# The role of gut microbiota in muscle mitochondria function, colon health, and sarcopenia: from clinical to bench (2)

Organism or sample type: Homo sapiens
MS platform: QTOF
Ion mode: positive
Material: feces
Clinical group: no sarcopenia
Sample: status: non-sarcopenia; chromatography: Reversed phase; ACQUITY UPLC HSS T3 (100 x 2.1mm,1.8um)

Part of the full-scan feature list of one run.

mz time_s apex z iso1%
205.143 667 3.7e2 - -
94.041 668 4.1e2 - -
181.122 669 3.8e2 - -
501.375 671 8.1e2 - -
629.501 671 4.0e2 - -
600.466 672 2.6e2 - -
151.096 672 3.7e2 - -
585.475 673 5.6e2 - -
453.398 673 5.3e2 - -
391.342 673 2.9e2 - -
589.428 673 3.9e2 - -
608.286 674 7.4e2 1 39
417.300 674 4.9e2 - -
552.272 674 4.9e2 - -
535.271 674 4.7e2 - -
553.277 674 4.3e2 - -
584.261 675 6.0e2 - -
545.401 675 4.7e2 - -
195.122 676 4.7e2 - -
89.060 676 3.2e2 - -
348.325 676 8.2e2 - -
364.342 677 4.1e2 - -
107.967 677 3.6e2 - -
239.148 677 4.1e2 - -
369.297 678 3.3e2 - -
413.324 679 9.9e2 - -
429.334 680 4.1e2 - -
195.123 683 2.6e2 - -
205.143 684 3.4e2 - -
226.180 685 5.4e2 - -
415.320 687 9.7e2 - -
328.321 688 1.1e3 - -
592.266 688 4.2e2 - -
411.362 688 5.2e2 - -
556.441 690 3.0e2 - -
529.889 692 3.2e2 - -
165.091 693 7.8e2 - -
658.509 693 2.6e2 - -
228.196 694 4.2e2 - -
94.041 695 3.5e2 - -
685.435 695 3.3e2 - -
455.313 696 1.1e3 1 26
418.343 697 3.4e2 - -
87.044 698 4.1e2 - -
413.324 701 3.5e2 - -
445.367 701 9.5e2 1 33
664.456 701 3.8e2 - -
658.509 702 2.8e2 - -
512.414 702 2.8e2 - -
485.360 702 5.3e2 - -
584.420 702 3.8e2 - -
663.453 703 7.7e2 - -
925.267 703 6.6e2 1 81
427.357 703 3.4e2 - -
924.267 703 6.7e2 - -
455.314 705 3.6e2 - -
429.335 705 9.5e2 - -
459.346 707 5.3e2 - -
584.472 707 2.5e2 - -
685.432 707 3.2e2 - -
94.041 708 3.5e2 - -
445.366 710 2.7e2 - -
87.044 714 4.0e2 - -
540.446 715 2.4e2 - -
158.964 716 3.3e2 - -
429.335 717 8.1e2 - -
470.332 718 3.9e2 - -
614.482 718 3.3e2 - -
529.889 722 1.1e3 1 47
570.916 722 6.0e2 - -
101.071 723 4.3e2 - -
487.361 723 4.1e2 - -
80.948 724 1.1e3 - -
130.159 724 5.8e2 - -
158.964 724 3.6e2 - -
457.349 724 3.0e2 - -
685.434 724 3.9e2 - -
229.141 724 3.7e2 - -
399.309 724 3.4e2 - -
244.954 725 5.8e2 - -
184.889 725 5.5e2 - -
265.112 726 9.7e2 - -
122.071 726 7.2e2 - -
278.955 727 7.0e2 - -
82.998 728 1.0e3 - -
436.944 728 6.6e2 - -
282.014 728 1.0e3 - -
480.979 728 9.4e2 - -
578.958 728 8.1e2 - -
354.941 728 7.1e2 - -
556.963 729 1.0e3 - -
141.040 729 6.1e2 - -
175.028 729 5.8e2 - -
654.944 729 1.1e3 - -
457.283 729 8.1e2 - -
102.969 729 5.9e2 - -
345.053 729 3.7e2 - -
418.946 730 7.0e2 - -
592.909 730 4.2e2 - -
512.930 730 4.0e2 - -
812.931 730 3.8e2 - -
576.934 730 3.8e2 - -
200.023 730 3.3e2 - -
532.926 730 3.2e2 - -
358.935 730 2.8e2 - -
315.964 730 7.2e2 - -
590.914 730 7.1e2 - -
200.997 730 4.0e2 - -
514.928 730 3.8e2 - -
199.001 731 6.5e2 - -
434.921 731 5.7e2 - -
374.938 731 5.7e2 - -
187.065 731 7.2e2 - -
356.940 733 6.6e2 - -
100.957 733 4.0e2 - -
381.297 735 5.7e2 - -
456.941 735 3.3e2 - -
344.984 737 6.1e2 - -
272.937 740 3.1e2 - -
186.119 740 3.0e2 - -
80.948 743 4.6e2 - -
205.143 743 4.2e2 - -
74.932 744 6.1e2 - -
115.958 744 3.7e2 - -
100.076 745 3.9e2 - -
89.060 746 5.0e2 - -
159.992 746 2.9e2 - -
87.044 747 9.3e2 - -
107.070 747 5.0e2 - -
98.962 748 3.3e2 - -
262.982 749 3.4e2 - -
338.968 749 4.1e2 - -
86.061 750 3.2e2 - -
104.993 751 7.2e2 - -
259.939 751 2.6e2 - -
102.969 753 2.9e2 - -
82.998 755 3.1e2 - -
80.948 756 3.0e2 - -
74.932 756 3.8e2 - -
102.969 757 3.3e2 - -
107.967 758 4.2e2 - -
108.962 759 2.3e2 - -
124.024 759 8.8e2 - -
175.028 759 3.8e2 - -
100.076 759 3.6e2 - -
159.992 760 3.4e2 - -
94.041 762 4.4e2 - -
218.974 767 4.0e2 - -
218.925 768 3.3e2 - -
81.938 768 2.7e2 - -
78.023 771 2.9e2 - -
142.938 772 4.7e2 - -
194.963 773 4.5e2 - -
130.966 773 4.1e2 - -
108.452 774 2.5e2 - -
115.958 776 3.4e2 - -
144.982 780 8.0e2 - -
116.437 781 4.9e2 - -
218.974 781 2.7e2 - -
91.015 781 2.6e2 - -
81.938 783 3.0e2 - -
78.023 784 3.9e2 - -
90.936 785 3.0e2 - -
215.990 785 3.5e2 - -
104.959 788 2.7e2 - -
130.966 788 3.8e2 - -
100.957 793 4.4e2 - -
74.932 793 3.5e2 - -
143.019 794 3.5e2 - -
99.925 796 3.0e2 - -
234.889 796 3.7e2 - -
126.999 798 3.1e2 - -
81.938 798 3.2e2 - -
91.015 803 2.8e2 - -
259.939 804 2.9e2 - -
145.966 805 3.9e2 - -
74.932 805 2.8e2 - -
71.930 806 2.4e2 - -
116.928 806 3.4e2 - -
170.982 806 2.6e2 - -
159.033 808 3.2e2 - -
99.924 808 2.7e2 - -
61.527 809 4.7e2 - -
158.019 809 3.3e2 - -
55.935 809 3.4e2 - -
86.061 809 2.4e2 - -
130.966 813 3.7e2 - -
91.015 813 3.1e2 - -
131.974 814 3.8e2 - -
101.008 816 2.6e2 - -
233.004 817 4.1e2 - -
234.889 819 3.1e2 - -
148.976 820 3.0e2 - -
175.964 823 2.6e2 - -
137.987 824 2.9e2 - -
71.930 824 2.4e2 - -
116.928 824 2.8e2 - -
183.953 825 2.9e2 - -
99.924 827 3.0e2 - -
131.974 827 3.5e2 - -
55.935 830 2.7e2 - -
194.962 830 2.5e2 - -
233.004 831 3.5e2 - -
94.041 832 3.4e2 - -
159.033 833 3.3e2 - -
127.074 834 2.9e2 - -
144.023 835 2.3e2 - -
